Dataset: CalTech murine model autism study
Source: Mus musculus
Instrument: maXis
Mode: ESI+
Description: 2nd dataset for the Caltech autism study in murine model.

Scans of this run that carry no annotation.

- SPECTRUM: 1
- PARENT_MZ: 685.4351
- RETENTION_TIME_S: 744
"Peak","m/z","Relative intensity [%]"
"1","163.150","3"
"2","184.072","40"
"3","328.079","5"
"4","355.076","4"
"5","360.028","4"
"6","361.039","3"
"7","445.121","4"
"8","446.113","5"
"9","665.453","5"
"10","685.436","100"
//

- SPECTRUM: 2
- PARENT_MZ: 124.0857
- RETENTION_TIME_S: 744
"Peak","m/z","Relative intensity [%]"
"1","83.057","3"
"2","102.918","3"
"3","116.973","2"
"4","121.041","1"
"5","124.085","100"
//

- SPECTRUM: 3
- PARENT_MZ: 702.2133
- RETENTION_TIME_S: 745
"Peak","m/z","Relative intensity [%]"
"1","184.073","70"
"2","207.031","31"
"3","223.062","70"
"4","225.045","29"
"5","299.063","33"
"6","341.017","27"
"7","355.069","82"
"8","356.073","29"
"9","371.101","100"
"10","445.117","70"
//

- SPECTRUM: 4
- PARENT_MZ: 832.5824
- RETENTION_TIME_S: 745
"Peak","m/z","Relative intensity [%]"
"1","146.981","20"
"2","184.072","100"
"3","647.500","7"
"4","649.516","27"
"5","650.531","11"
"6","773.511","24"
"7","774.512","10"
"8","830.566","19"
"9","830.719","7"
"10","832.586","93"
//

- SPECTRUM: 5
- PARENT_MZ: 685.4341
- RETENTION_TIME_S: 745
"Peak","m/z","Relative intensity [%]"
"1","184.072","21"
"2","285.008","3"
"3","341.011","4"
"4","355.068","3"
"5","361.021","3"
"6","371.106","7"
"7","371.790","3"
"8","664.455","3"
"9","665.460","3"
"10","685.435","100"
//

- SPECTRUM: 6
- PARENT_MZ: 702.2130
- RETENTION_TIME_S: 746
"Peak","m/z","Relative intensity [%]"
"1","184.072","100"
"2","223.061","30"
"3","225.044","15"
"4","299.060","17"
"5","355.068","50"
"6","359.027","17"
"7","371.099","61"
"8","372.100","15"
"9","429.087","19"
"10","445.118","29"
//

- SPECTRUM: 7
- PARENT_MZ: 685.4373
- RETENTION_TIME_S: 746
"Peak","m/z","Relative intensity [%]"
"1","124.999","4"
"2","184.072","30"
"3","223.060","3"
"4","421.274","2"
"5","446.105","2"
"6","477.486","3"
"7","522.404","2"
"8","665.462","3"
"9","666.453","3"
"10","685.437","100"
//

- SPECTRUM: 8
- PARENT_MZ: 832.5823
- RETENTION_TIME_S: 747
"Peak","m/z","Relative intensity [%]"
"1","146.981","28"
"2","184.073","100"
"3","647.497","7"
"4","649.518","23"
"5","650.522","12"
"6","651.527","7"
"7","773.508","23"
"8","774.515","7"
"9","830.568","28"
"10","832.585","74"
//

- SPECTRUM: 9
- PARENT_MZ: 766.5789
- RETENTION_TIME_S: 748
"Peak","m/z","Relative intensity [%]"
"1","101.070","19"
"2","124.999","4"
"3","184.072","100"
"4","185.076","7"
"5","186.077","4"
"6","627.537","8"
"7","628.529","4"
"8","763.593","4"
"9","766.576","26"
//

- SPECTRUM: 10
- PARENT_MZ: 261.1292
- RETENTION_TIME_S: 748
"Peak","m/z","Relative intensity [%]"
"1","220.137","15"
"2","230.862","21"
"3","261.133","100"
//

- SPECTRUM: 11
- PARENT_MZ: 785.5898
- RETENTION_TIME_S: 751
"Peak","m/z","Relative intensity [%]"
"1","146.980","6"
"2","184.072","100"
"3","185.076","6"
"4","647.501","3"
"5","781.558","7"
"6","782.568","21"
"7","783.573","9"
"8","785.590","14"
//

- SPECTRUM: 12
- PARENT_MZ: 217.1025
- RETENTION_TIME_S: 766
"Peak","m/z","Relative intensity [%]"
"1","80.947","5"
"2","103.045","8"
"3","133.929","26"
"4","144.079","6"
"5","147.035","6"
"6","171.945","6"
"7","175.100","5"
"8","176.946","6"
"9","200.079","7"
"10","217.102","100"
//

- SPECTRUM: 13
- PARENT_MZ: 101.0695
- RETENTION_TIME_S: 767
"Peak","m/z","Relative intensity [%]"
"1","80.929","5"
"2","89.000","8"
"3","94.941","6"
"4","98.007","10"
"5","101.069","100"
//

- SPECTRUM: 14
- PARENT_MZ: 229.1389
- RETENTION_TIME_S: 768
"Peak","m/z","Relative intensity [%]"
"1","119.970","7"
"2","133.974","6"
"3","145.953","4"
"4","148.088","9"
"5","160.088","7"
"6","186.980","5"
"7","189.111","6"
"8","211.127","8"
"9","211.214","10"
"10","229.141","100"
//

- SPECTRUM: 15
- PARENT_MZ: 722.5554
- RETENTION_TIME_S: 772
"Peak","m/z","Relative intensity [%]"
"1","124.997","1"
"2","184.072","17"
"3","185.071","1"
"4","361.274","1"
"5","577.521","2"
"6","578.524","1"
"7","685.449","1"
"8","719.577","2"
"9","720.553","8"
"10","722.554","100"
//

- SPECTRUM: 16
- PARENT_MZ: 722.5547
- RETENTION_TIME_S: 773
"Peak","m/z","Relative intensity [%]"
"1","124.997","5"
"2","184.071","100"
"3","557.538","6"
"4","577.512","8"
"5","578.521","13"
"6","579.530","5"
"7","685.443","7"
"8","719.553","9"
"9","720.567","16"
"10","722.555","58"
//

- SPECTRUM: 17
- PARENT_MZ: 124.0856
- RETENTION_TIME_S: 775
"Peak","m/z","Relative intensity [%]"
"1","83.058","1"
"2","85.039","1"
"3","122.082","1"
"4","124.086","100"
//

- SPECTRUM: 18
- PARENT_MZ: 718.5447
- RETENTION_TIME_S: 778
"Peak","m/z","Relative intensity [%]"
"1","124.999","6"
"2","184.072","100"
"3","265.251","4"
"4","577.517","79"
"5","578.520","43"
"6","579.517","8"
"7","715.516","6"
"8","715.559","4"
"9","716.552","12"
"10","718.544","26"
//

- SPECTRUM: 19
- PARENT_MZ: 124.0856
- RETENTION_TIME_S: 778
"Peak","m/z","Relative intensity [%]"
"1","83.059","1"
"2","84.081","1"
"3","115.960","1"
"4","116.971","1"
"5","124.085","100"
//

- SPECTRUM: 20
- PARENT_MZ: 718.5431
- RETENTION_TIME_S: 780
"Peak","m/z","Relative intensity [%]"
"1","184.073","100"
"2","185.074","9"
"3","282.284","7"
"4","308.294","9"
"5","577.520","95"
"6","578.523","33"
"7","579.518","10"
"8","715.523","9"
"9","716.557","18"
"10","718.542","40"
//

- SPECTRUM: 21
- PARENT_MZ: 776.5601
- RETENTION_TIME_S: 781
"Peak","m/z","Relative intensity [%]"
"1","146.981","12"
"2","184.072","64"
"3","299.058","11"
"4","355.072","18"
"5","385.272","100"
"6","386.274","25"
"7","392.292","27"
"8","597.486","12"
"9","635.543","18"
"10","776.561","70"
//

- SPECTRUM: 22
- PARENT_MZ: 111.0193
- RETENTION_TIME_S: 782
"Peak","m/z","Relative intensity [%]"
"1","78.999","90"
"2","88.003","100"
"3","93.951","16"
"4","97.008","49"
"5","97.997","9"
"6","100.010","36"
"7","102.085","8"
"8","106.016","21"
//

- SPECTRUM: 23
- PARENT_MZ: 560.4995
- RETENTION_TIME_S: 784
"Peak","m/z","Relative intensity [%]"
"1","95.049","2"
"2","205.034","2"
"3","239.063","2"
"4","281.294","1"
"5","283.164","2"
"6","447.065","2"
"7","557.355","2"
"8","557.938","2"
"9","558.489","3"
"10","560.503","100"
//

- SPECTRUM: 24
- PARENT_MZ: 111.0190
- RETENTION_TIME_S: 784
"Peak","m/z","Relative intensity [%]"
"1","79.998","22"
"2","88.005","64"
"3","97.008","60"
"4","98.007","31"
"5","100.012","100"
"6","105.007","18"
"7","109.018","43"
//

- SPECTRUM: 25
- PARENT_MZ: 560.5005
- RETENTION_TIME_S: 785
"Peak","m/z","Relative intensity [%]"
"1","162.929","1"
"2","183.045","1"
"3","184.077","2"
"4","203.131","1"
"5","465.249","1"
"6","497.165","1"
"7","517.677","1"
"8","542.798","1"
"9","557.429","1"
"10","560.503","100"
//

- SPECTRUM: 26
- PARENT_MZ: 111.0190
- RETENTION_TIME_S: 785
"Peak","m/z","Relative intensity [%]"
"1","76.109","23"
"2","78.998","67"
"3","84.995","19"
"4","88.005","100"
"5","88.099","18"
"6","97.009","88"
"7","100.014","35"
"8","106.012","21"
"9","109.017","30"
"10","111.020","22"
//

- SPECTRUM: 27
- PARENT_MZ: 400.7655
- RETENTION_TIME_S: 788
"Peak","m/z","Relative intensity [%]"
"1","184.072","39"
"2","371.247","44"
"3","371.748","45"
"4","378.757","17"
"5","380.247","37"
"6","380.757","68"
"7","389.254","100"
"8","389.759","24"
"9","390.257","43"
"10","391.259","17"
//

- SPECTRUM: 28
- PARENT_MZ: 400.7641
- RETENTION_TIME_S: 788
"Peak","m/z","Relative intensity [%]"
"1","124.999","11"
"2","184.072","72"
"3","371.246","31"
"4","372.246","12"
"5","380.247","43"
"6","380.750","23"
"7","389.258","100"
"8","389.756","13"
"9","390.257","30"
"10","390.756","12"
//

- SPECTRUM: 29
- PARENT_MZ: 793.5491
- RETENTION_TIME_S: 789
"Peak","m/z","Relative intensity [%]"
"1","184.073","84"
"2","649.519","75"
"3","650.523","29"
"4","651.525","12"
"5","653.553","27"
"6","654.557","10"
"7","725.562","20"
"8","790.541","100"
"9","791.550","33"
"10","793.556","18"
//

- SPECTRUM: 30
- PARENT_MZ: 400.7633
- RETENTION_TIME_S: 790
"Peak","m/z","Relative intensity [%]"
"1","184.073","100"
"2","295.152","17"
"3","371.248","50"
"4","371.747","25"
"5","372.244","18"
"6","380.252","47"
"7","380.753","28"
"8","389.261","89"
"9","389.756","48"
"10","390.260","43"
//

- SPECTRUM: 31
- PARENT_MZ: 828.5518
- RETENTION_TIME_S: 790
"Peak","m/z","Relative intensity [%]"
"1","146.981","38"
"2","184.073","35"
"3","305.980","48"
"4","623.503","10"
"5","645.484","56"
"6","646.490","16"
"7","769.480","30"
"8","825.484","22"
"9","826.487","23"
"10","828.555","100"
//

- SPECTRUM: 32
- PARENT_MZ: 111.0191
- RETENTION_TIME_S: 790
"Peak","m/z","Relative intensity [%]"
"1","78.998","63"
"2","87.986","12"
"3","88.005","72"
"4","93.001","14"
"5","97.008","100"
"6","100.013","94"
"7","106.011","39"
"8","107.012","20"
"9","109.017","21"
"10","111.018","18"
//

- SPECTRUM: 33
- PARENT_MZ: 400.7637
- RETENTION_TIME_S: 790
"Peak","m/z","Relative intensity [%]"
"1","184.072","100"
"2","371.246","21"
"3","371.747","36"
"4","378.747","11"
"5","380.251","38"
"6","380.748","28"
"7","381.248","19"
"8","389.258","69"
"9","389.759","25"
"10","390.255","46"
//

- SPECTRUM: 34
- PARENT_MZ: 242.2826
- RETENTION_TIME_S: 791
"Peak","m/z","Relative intensity [%]"
"1","99.113","10"
"2","161.967","13"
"3","177.979","9"
"4","196.890","11"
"5","199.083","10"
"6","210.885","14"
"7","224.112","8"
"8","226.893","10"
"9","231.897","10"
"10","242.280","100"
//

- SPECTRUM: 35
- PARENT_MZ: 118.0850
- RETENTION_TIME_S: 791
"Peak","m/z","Relative intensity [%]"
"1","76.929","4"
"2","100.070","4"
"3","118.085","100"
//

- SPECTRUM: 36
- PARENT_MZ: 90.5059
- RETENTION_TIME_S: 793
"Peak","m/z","Relative intensity [%]"
"1","83.997","29"
"2","88.003","100"
"3","89.004","38"
//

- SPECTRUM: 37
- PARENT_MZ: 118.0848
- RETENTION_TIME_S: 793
"Peak","m/z","Relative intensity [%]"
"1","104.936","7"
"2","118.085","100"
//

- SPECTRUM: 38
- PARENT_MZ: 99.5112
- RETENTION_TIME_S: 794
"Peak","m/z","Relative intensity [%]"
"1","78.997","57"
"2","88.004","100"
"3","97.009","71"
"4","97.999","17"
//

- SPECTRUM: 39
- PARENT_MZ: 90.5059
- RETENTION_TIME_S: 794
"Peak","m/z","Relative intensity [%]"
"1","78.997","13"
"2","83.995","5"
"3","87.008","8"
"4","88.005","100"
"5","89.001","7"
//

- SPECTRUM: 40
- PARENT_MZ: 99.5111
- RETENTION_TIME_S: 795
"Peak","m/z","Relative intensity [%]"
"1","78.998","37"
"2","80.000","18"
"3","83.993","11"
"4","88.003","100"
"5","88.987","5"
"6","89.002","15"
"7","92.026","5"
"8","97.010","61"
"9","98.004","34"
//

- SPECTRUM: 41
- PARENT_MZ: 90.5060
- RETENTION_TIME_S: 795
"Peak","m/z","Relative intensity [%]"
"1","78.999","34"
"2","79.945","5"
"3","83.997","6"
"4","88.003","100"
"5","89.001","20"
//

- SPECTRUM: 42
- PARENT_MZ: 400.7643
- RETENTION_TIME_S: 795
"Peak","m/z","Relative intensity [%]"
"1","184.072","76"
"2","371.242","41"
"3","378.750","21"
"4","380.250","30"
"5","380.751","12"
"6","381.250","22"
"7","389.254","100"
"8","389.756","45"
"9","390.251","38"
"10","390.758","12"
//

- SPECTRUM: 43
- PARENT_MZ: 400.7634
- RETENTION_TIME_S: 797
"Peak","m/z","Relative intensity [%]"
"1","184.073","100"
"2","371.245","42"
"3","371.749","17"
"4","380.252","34"
"5","380.748","18"
"6","381.245","17"
"7","389.255","94"
"8","389.759","36"
"9","390.253","41"
"10","390.754","19"
//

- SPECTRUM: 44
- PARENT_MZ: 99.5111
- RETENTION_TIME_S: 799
"Peak","m/z","Relative intensity [%]"
"1","78.000","27"
"2","78.997","54"
"3","79.996","16"
"4","81.960","15"
"5","86.989","5"
"6","87.002","7"
"7","88.003","50"
"8","89.003","19"
"9","97.008","100"
"10","98.007","28"
//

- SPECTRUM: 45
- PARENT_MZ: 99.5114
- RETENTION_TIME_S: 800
"Peak","m/z","Relative intensity [%]"
"1","78.000","14"
"2","78.999","26"
"3","79.996","6"
"4","83.998","15"
"5","87.002","45"
"6","88.004","100"
"7","89.003","7"
"8","96.012","14"
"9","97.009","64"
"10","98.003","11"
//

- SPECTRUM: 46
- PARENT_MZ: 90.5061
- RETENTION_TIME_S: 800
"Peak","m/z","Relative intensity [%]"
"1","77.998","25"
"2","79.000","7"
"3","79.013","3"
"4","82.997","5"
"5","87.003","100"
"6","88.004","62"
"7","88.024","8"
"8","89.000","8"
//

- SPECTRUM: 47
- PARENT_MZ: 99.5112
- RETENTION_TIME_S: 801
"Peak","m/z","Relative intensity [%]"
"1","77.998","40"
"2","79.998","13"
"3","82.995","9"
"4","87.003","72"
"5","88.003","68"
"6","89.068","9"
"7","96.007","55"
"8","97.008","100"
"9","97.029","9"
"10","98.007","42"
//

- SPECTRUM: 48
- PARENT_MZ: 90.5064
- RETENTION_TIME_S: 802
"Peak","m/z","Relative intensity [%]"
"1","77.998","33"
"2","78.998","13"
"3","80.008","4"
"4","82.996","14"
"5","83.997","5"
"6","87.003","100"
"7","88.003","39"
"8","88.022","6"
//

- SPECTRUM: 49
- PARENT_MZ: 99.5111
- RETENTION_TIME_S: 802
"Peak","m/z","Relative intensity [%]"
"1","78.000","24"
"2","79.032","9"
"3","87.003","61"
"4","88.003","100"
"5","90.007","8"
"6","96.009","27"
"7","96.967","10"
"8","97.009","79"
"9","97.028","11"
"10","98.005","14"
//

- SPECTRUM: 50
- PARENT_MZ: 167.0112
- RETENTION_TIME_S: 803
"Peak","m/z","Relative intensity [%]"
"1","84.958","100"
"2","108.060","7"
"3","124.086","5"
"4","125.984","64"
"5","126.969","10"
"6","130.978","4"
"7","133.987","4"
"8","143.994","44"
"9","148.988","6"
"10","162.006","18"
//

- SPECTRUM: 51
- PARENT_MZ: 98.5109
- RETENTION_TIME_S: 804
"Peak","m/z","Relative intensity [%]"
"1","77.999","36"
"2","78.997","17"
"3","87.003","100"
"4","88.003","90"
"5","90.006","23"
"6","90.946","28"
"7","95.029","20"
"8","96.007","75"
"9","97.010","94"
//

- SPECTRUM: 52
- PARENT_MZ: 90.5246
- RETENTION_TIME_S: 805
"Peak","m/z","Relative intensity [%]"
"1","77.998","28"
"2","78.999","7"
"3","79.019","3"
"4","82.995","7"
"5","87.003","100"
"6","88.004","14"
"7","88.022","8"
//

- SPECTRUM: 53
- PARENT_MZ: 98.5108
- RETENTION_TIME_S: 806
"Peak","m/z","Relative intensity [%]"
"1","74.936","14"
"2","77.995","37"
"3","79.995","24"
"4","87.003","100"
"5","88.005","54"
"6","89.005","49"
"7","90.947","18"
"8","94.124","10"
"9","96.008","56"
"10","97.005","14"
//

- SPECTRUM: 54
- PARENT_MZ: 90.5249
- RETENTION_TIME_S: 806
"Peak","m/z","Relative intensity [%]"
"1","77.998","27"
"2","78.998","3"
"3","82.997","6"
"4","87.003","100"
"5","88.003","19"
"6","88.022","4"
//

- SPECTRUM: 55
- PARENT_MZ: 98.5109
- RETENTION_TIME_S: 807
"Peak","m/z","Relative intensity [%]"
"1","77.998","30"
"2","78.997","9"
"3","82.995","15"
"4","86.007","6"
"5","87.003","100"
"6","88.003","13"
"7","90.006","10"
"8","90.945","8"
"9","96.007","23"
"10","97.008","31"
//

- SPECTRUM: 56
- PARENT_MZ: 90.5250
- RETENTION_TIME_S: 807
"Peak","m/z","Relative intensity [%]"
"1","77.998","31"
"2","82.995","6"
"3","87.003","100"
"4","88.004","8"
//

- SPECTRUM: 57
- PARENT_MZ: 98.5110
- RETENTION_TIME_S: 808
"Peak","m/z","Relative intensity [%]"
"1","77.997","39"
"2","83.996","4"
"3","87.003","100"
"4","90.007","5"
"5","90.942","3"
"6","95.010","3"
"7","95.031","4"
"8","96.008","49"
"9","97.009","12"
//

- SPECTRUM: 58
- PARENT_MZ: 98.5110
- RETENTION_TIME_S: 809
"Peak","m/z","Relative intensity [%]"
"1","77.998","50"
"2","81.959","6"
"3","86.004","12"
"4","86.978","6"
"5","87.003","100"
"6","88.005","14"
"7","90.944","8"
"8","92.001","6"
"9","95.011","12"
"10","96.009","58"
//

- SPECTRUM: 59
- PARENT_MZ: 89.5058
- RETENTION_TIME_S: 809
"Peak","m/z","Relative intensity [%]"
"1","77.998","28"
"2","82.997","5"
"3","86.005","8"
"4","87.003","100"
//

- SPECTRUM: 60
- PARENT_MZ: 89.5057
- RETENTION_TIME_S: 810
"Peak","m/z","Relative intensity [%]"
"1","77.998","30"
"2","82.996","7"
"3","86.005","6"
"4","87.003","100"
//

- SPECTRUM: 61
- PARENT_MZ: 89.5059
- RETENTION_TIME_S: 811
"Peak","m/z","Relative intensity [%]"
"1","77.998","22"
"2","82.997","6"
"3","86.005","4"
"4","87.003","100"
//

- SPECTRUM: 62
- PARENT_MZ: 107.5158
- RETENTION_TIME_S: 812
"Peak","m/z","Relative intensity [%]"
"1","75.008","46"
"2","84.014","96"
"3","86.002","42"
"4","93.020","58"
"5","95.010","34"
"6","97.953","100"
"7","100.990","25"
"8","104.017","37"
//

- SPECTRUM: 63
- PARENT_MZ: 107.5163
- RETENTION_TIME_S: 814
"Peak","m/z","Relative intensity [%]"
"1","86.007","100"
"2","87.004","38"
"3","93.018","33"
"4","95.012","13"
"5","98.948","16"
"6","100.988","18"
"7","106.010","12"
//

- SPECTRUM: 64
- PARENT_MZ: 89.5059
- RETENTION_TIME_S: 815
"Peak","m/z","Relative intensity [%]"
"1","77.998","32"
"2","82.994","5"
"3","86.005","8"
"4","87.003","100"
//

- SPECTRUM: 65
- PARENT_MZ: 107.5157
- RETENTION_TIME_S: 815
"Peak","m/z","Relative intensity [%]"
"1","76.997","17"
"2","82.980","31"
"3","84.012","39"
"4","86.005","100"
"5","93.020","33"
"6","96.010","28"
"7","98.012","35"
"8","99.946","28"
"9","104.031","21"
//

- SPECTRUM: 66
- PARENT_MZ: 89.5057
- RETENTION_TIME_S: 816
"Peak","m/z","Relative intensity [%]"
"1","77.001","4"
"2","77.998","33"
"3","82.995","4"
"4","86.005","10"
"5","87.003","100"
"6","88.004","3"
//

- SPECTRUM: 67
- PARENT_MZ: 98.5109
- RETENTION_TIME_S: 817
"Peak","m/z","Relative intensity [%]"
"1","77.001","4"
"2","77.997","49"
"3","82.001","7"
"4","83.001","8"
"5","84.948","3"
"6","86.004","10"
"7","87.003","100"
"8","90.947","3"
"9","96.008","44"
"10","97.010","4"
//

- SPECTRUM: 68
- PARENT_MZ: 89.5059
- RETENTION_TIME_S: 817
"Peak","m/z","Relative intensity [%]"
"1","77.998","33"
"2","82.996","7"
"3","86.006","11"
"4","87.003","100"
//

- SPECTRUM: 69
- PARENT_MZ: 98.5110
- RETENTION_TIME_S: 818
"Peak","m/z","Relative intensity [%]"
"1","77.998","49"
"2","78.998","6"
"3","86.003","9"
"4","87.003","100"
"5","88.003","9"
"6","88.950","8"
"7","89.001","11"
"8","90.946","6"
"9","96.008","62"
"10","97.007","13"
//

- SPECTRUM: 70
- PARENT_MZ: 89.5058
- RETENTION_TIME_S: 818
"Peak","m/z","Relative intensity [%]"
"1","77.000","3"
"2","77.998","26"
"3","82.996","5"
"4","86.005","8"
"5","87.003","100"
//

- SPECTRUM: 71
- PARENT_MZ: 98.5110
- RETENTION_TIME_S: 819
"Peak","m/z","Relative intensity [%]"
"1","77.997","21"
"2","78.999","4"
"3","82.996","9"
"4","86.004","16"
"5","87.003","100"
"6","88.005","3"
"7","90.987","4"
"8","95.011","5"
"9","96.008","57"
"10","97.006","5"
//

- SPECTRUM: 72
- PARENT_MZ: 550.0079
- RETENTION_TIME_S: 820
"Peak","m/z","Relative intensity [%]"
"1","113.962","7"
"2","115.958","24"
"3","133.967","12"
"4","418.908","6"
"5","508.969","6"
"6","526.485","6"
"7","526.987","100"
"8","527.486","25"
"9","527.983","7"
"10","538.503","14"
//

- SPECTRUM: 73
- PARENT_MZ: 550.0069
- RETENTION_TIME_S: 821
"Peak","m/z","Relative intensity [%]"
"1","115.958","24"
"2","133.970","11"
"3","175.988","6"
"4","517.989","8"
"5","526.498","6"
"6","526.994","100"
"7","527.488","26"
"8","527.991","17"
"9","528.997","7"
"10","538.490","7"
//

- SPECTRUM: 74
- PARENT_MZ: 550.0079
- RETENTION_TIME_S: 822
"Peak","m/z","Relative intensity [%]"
"1","115.960","35"
"2","133.970","8"
"3","151.981","5"
"4","321.934","5"
"5","508.982","5"
"6","526.992","100"
"7","527.492","19"
"8","527.986","12"
"9","538.498","13"
"10","539.003","5"
//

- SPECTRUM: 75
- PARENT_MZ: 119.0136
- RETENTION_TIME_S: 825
"Peak","m/z","Relative intensity [%]"
"1","76.929","17"
"2","82.979","16"
"3","90.900","18"
"4","96.008","34"
"5","99.956","13"
"6","108.012","100"
"7","109.014","16"
"8","111.989","20"
"9","112.981","17"
"10","113.963","36"
//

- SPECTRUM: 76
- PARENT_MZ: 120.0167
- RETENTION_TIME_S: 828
"Peak","m/z","Relative intensity [%]"
"1","85.008","6"
"2","86.001","7"
"3","86.999","6"
"4","97.008","7"
"5","108.014","100"
"6","109.009","20"
"7","112.979","25"
"8","113.961","43"
"9","117.013","12"
"10","117.044","6"
//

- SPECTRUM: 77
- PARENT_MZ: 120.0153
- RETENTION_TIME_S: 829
"Peak","m/z","Relative intensity [%]"
"1","77.997","8"
"2","87.005","8"
"3","87.999","9"
"4","99.009","36"
"5","108.015","100"
"6","109.005","10"
"7","111.967","15"
"8","112.979","13"
"9","113.962","35"
"10","120.015","15"
//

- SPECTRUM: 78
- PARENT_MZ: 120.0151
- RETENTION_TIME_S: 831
"Peak","m/z","Relative intensity [%]"
"1","97.952","15"
"2","99.009","24"
"3","100.943","10"
"4","108.014","100"
"5","111.968","10"
"6","112.978","23"
"7","113.962","16"
"8","117.012","15"
"9","117.033","11"
"10","118.016","14"
//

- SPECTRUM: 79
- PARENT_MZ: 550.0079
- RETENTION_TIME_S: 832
"Peak","m/z","Relative intensity [%]"
"1","113.962","5"
"2","115.958","36"
"3","133.968","13"
"4","229.924","10"
"5","470.986","5"
"6","525.995","6"
"7","526.990","100"
"8","527.495","32"
"9","527.987","7"
"10","538.503","10"
//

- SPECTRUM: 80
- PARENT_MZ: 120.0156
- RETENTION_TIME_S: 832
"Peak","m/z","Relative intensity [%]"
"1","87.003","12"
"2","89.964","13"
"3","98.989","8"
"4","99.008","9"
"5","108.015","100"
"6","111.966","23"
"7","112.980","25"
"8","113.964","11"
"9","118.026","6"
"10","120.015","9"
//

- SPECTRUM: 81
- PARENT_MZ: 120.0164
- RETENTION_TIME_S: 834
"Peak","m/z","Relative intensity [%]"
"1","87.003","12"
"2","96.942","6"
"3","99.006","10"
"4","107.948","7"
"5","108.014","100"
"6","109.013","10"
"7","111.966","11"
"8","112.978","9"
"9","113.965","24"
"10","117.014","16"
//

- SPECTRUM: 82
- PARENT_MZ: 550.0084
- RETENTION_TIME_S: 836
"Peak","m/z","Relative intensity [%]"
"1","115.958","24"
"2","116.965","4"
"3","133.969","8"
"4","250.910","4"
"5","517.988","5"
"6","525.989","6"
"7","526.993","100"
"8","527.490","24"
"9","538.501","17"
"10","538.996","6"
//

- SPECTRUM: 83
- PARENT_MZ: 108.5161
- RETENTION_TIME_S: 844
"Peak","m/z","Relative intensity [%]"
"1","77.000","27"
"2","77.998","18"
"3","82.995","5"
"4","86.005","8"
"5","87.003","100"
"6","95.010","13"
"7","96.010","40"
"8","97.951","10"
"9","98.014","9"
"10","99.946","20"
//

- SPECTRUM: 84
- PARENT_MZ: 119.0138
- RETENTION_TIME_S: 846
"Peak","m/z","Relative intensity [%]"
"1","75.004","17"
"2","85.930","15"
"3","87.002","19"
"4","96.008","33"
"5","97.007","15"
"6","99.006","19"
"7","108.014","100"
"8","112.980","36"
"9","115.957","20"
"10","119.014","21"
//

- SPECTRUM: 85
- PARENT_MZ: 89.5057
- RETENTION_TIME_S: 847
"Peak","m/z","Relative intensity [%]"
"1","77.998","22"
"2","82.995","6"
"3","86.006","7"
"4","87.003","100"
//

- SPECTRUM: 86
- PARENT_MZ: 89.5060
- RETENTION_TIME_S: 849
"Peak","m/z","Relative intensity [%]"
"1","77.998","31"
"2","82.996","4"
"3","86.005","10"
"4","87.003","100"
//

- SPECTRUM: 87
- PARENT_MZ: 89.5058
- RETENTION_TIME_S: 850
"Peak","m/z","Relative intensity [%]"
"1","77.998","41"
"2","82.996","6"
"3","86.006","7"
"4","87.003","100"
//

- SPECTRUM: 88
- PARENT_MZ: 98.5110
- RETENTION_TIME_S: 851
"Peak","m/z","Relative intensity [%]"
"1","74.945","12"
"2","77.998","38"
"3","80.928","12"
"4","82.996","18"
"5","86.004","10"
"6","87.002","100"
"7","90.008","8"
"8","96.007","27"
"9","97.007","9"
//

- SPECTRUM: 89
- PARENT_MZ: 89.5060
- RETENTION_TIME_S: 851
"Peak","m/z","Relative intensity [%]"
"1","77.000","4"
"2","77.998","30"
"3","82.995","5"
"4","86.007","4"
"5","87.003","100"
//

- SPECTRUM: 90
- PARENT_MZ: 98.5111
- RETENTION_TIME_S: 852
"Peak","m/z","Relative intensity [%]"
"1","77.001","5"
"2","78.000","17"
"3","82.997","9"
"4","86.004","13"
"5","87.003","100"
"6","87.071","4"
"7","90.005","12"
"8","93.880","6"
"9","96.004","20"
//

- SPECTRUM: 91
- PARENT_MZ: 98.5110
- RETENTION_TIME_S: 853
"Peak","m/z","Relative intensity [%]"
"1","77.998","91"
"2","82.995","21"
"3","83.997","9"
"4","86.010","8"
"5","87.002","58"
"6","88.954","11"
"7","95.011","14"
"8","96.009","100"
"9","97.000","10"
//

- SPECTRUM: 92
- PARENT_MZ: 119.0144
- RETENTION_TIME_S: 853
"Peak","m/z","Relative intensity [%]"
"1","76.936","28"
"2","90.905","31"
"3","97.955","23"
"4","106.019","38"
"5","107.017","12"
"6","108.017","100"
"7","108.913","20"
"8","113.965","45"
"9","119.010","72"
//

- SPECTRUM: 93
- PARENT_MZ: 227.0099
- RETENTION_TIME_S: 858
"Peak","m/z","Relative intensity [%]"
"1","84.961","24"
"2","98.974","100"
"3","113.964","65"
"4","140.000","81"
"5","143.957","17"
"6","157.986","25"
"7","158.007","22"
"8","176.021","23"
"9","185.982","22"
"10","199.036","17"
//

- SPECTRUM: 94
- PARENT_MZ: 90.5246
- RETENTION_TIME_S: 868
"Peak","m/z","Relative intensity [%]"
"1","77.998","47"
"2","78.998","12"
"3","82.996","9"
"4","87.003","100"
//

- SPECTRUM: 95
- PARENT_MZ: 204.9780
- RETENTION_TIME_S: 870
"Peak","m/z","Relative intensity [%]"
"1","123.960","16"
"2","132.954","27"
"3","158.977","100"
"4","163.015","32"
"5","164.035","16"
"6","176.985","61"
"7","181.028","21"
"8","181.993","34"
"9","193.976","18"
"10","204.980","22"
//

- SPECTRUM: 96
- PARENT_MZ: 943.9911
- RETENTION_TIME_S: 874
"Peak","m/z","Relative intensity [%]"
"1","123.053","14"
"2","454.937","12"
"3","516.222","15"
"4","658.613","14"
"5","686.214","11"
"6","689.706","12"
"7","731.342","11"
"8","790.266","15"
"9","922.000","18"
"10","943.994","100"
//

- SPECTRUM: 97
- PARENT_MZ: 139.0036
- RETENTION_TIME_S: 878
"Peak","m/z","Relative intensity [%]"
"1","95.973","6"
"2","97.989","6"
"3","98.974","100"
"4","103.922","6"
"5","116.979","15"
"6","116.998","13"
"7","120.996","38"
"8","128.026","7"
"9","131.966","10"
"10","139.001","11"
//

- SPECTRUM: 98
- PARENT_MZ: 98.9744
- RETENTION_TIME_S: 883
"Peak","m/z","Relative intensity [%]"
"1","87.000","3"
"2","88.997","5"
"3","98.975","100"
//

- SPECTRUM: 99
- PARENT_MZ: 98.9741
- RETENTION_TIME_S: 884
"Peak","m/z","Relative intensity [%]"
"1","87.006","22"
"2","88.002","10"
"3","96.009","9"
"4","98.976","100"
//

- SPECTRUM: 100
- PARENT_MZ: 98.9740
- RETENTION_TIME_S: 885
"Peak","m/z","Relative intensity [%]"
"1","89.509","11"
"2","96.010","14"
"3","98.974","100"
//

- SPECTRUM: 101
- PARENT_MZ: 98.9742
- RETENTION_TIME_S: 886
"Peak","m/z","Relative intensity [%]"
"1","86.986","5"
"2","87.006","6"
"3","97.009","6"
"4","98.974","100"
//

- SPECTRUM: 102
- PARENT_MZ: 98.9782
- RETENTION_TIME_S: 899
"Peak","m/z","Relative intensity [%]"
"1","74.936","55"
"2","77.998","42"
"3","81.959","65"
"4","87.005","100"
"5","96.011","53"
//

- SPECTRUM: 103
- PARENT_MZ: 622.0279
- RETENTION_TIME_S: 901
"Peak","m/z","Relative intensity [%]"
"1","136.061","12"
"2","298.301","12"
"3","331.951","15"
"4","443.435","14"
"5","462.182","19"
"6","513.924","12"
"7","526.510","15"
"8","532.853","12"
"9","587.647","12"
"10","622.028","100"
//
